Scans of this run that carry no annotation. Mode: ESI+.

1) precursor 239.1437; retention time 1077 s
peak 84.0818 72 | peak 105.0326 118 | peak 127.0517 95 | peak 154.0884 42 | peak 155.0438 94
peak 163.0745 207 | peak 170.0817 95 | peak 194.9292 40 | peak 197.0919 246 | peak 239.1403 999

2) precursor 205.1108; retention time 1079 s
peak 84.9973 916 | peak 103.0052 999 | peak 118.0850 250 | peak 128.9513 181 | peak 145.0042 235
peak 145.0535 748 | peak 149.0264 238 | peak 169.9639 173 | peak 170.9665 255 | peak 187.1080 243

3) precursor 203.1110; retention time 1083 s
peak 82.9987 999 | peak 101.0077 728 | peak 101.9488 88 | peak 102.0891 97 | peak 111.0043 74
peak 142.9774 54 | peak 143.0186 174 | peak 143.0549 833 | peak 161.9667 58 | peak 203.1147 317

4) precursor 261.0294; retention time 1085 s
peak 98.9756 999 | peak 99.9796 291 | peak 140.0023 220 | peak 141.0039 119 | peak 158.9949 155
peak 159.0318 209 | peak 159.9997 170 | peak 160.0343 184 | peak 200.9720 470 | peak 201.0630 153

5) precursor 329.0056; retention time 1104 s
peak 80.9756 59 | peak 98.9848 999 | peak 165.0426 21 | peak 174.9909 424 | peak 176.9893 180
peak 250.9989 221 | peak 252.9974 399 | peak 268.9921 20 | peak 329.0037 884

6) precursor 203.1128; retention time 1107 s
peak 82.9984 999 | peak 101.0088 904 | peak 101.9493 333 | peak 111.0011 120 | peak 143.0202 114
peak 143.0540 989 | peak 157.0899 72 | peak 161.0667 72 | peak 162.0022 169 | peak 203.1124 556

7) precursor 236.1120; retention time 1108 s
peak 74.9318 64 | peak 98.9758 121 | peak 113.0601 70 | peak 158.0168 93 | peak 159.0635 999
peak 180.1143 116 | peak 194.0992 86 | peak 194.1196 144 | peak 219.0866 110 | peak 236.1091 536

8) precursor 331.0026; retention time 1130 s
peak 98.9843 999 | peak 149.0229 157 | peak 150.0251 130 | peak 174.9901 219 | peak 176.9878 332
peak 252.9979 287 | peak 254.9898 194 | peak 270.9149 187 | peak 314.1457 245 | peak 331.0024 864

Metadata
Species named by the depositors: Homo sapiens
Project: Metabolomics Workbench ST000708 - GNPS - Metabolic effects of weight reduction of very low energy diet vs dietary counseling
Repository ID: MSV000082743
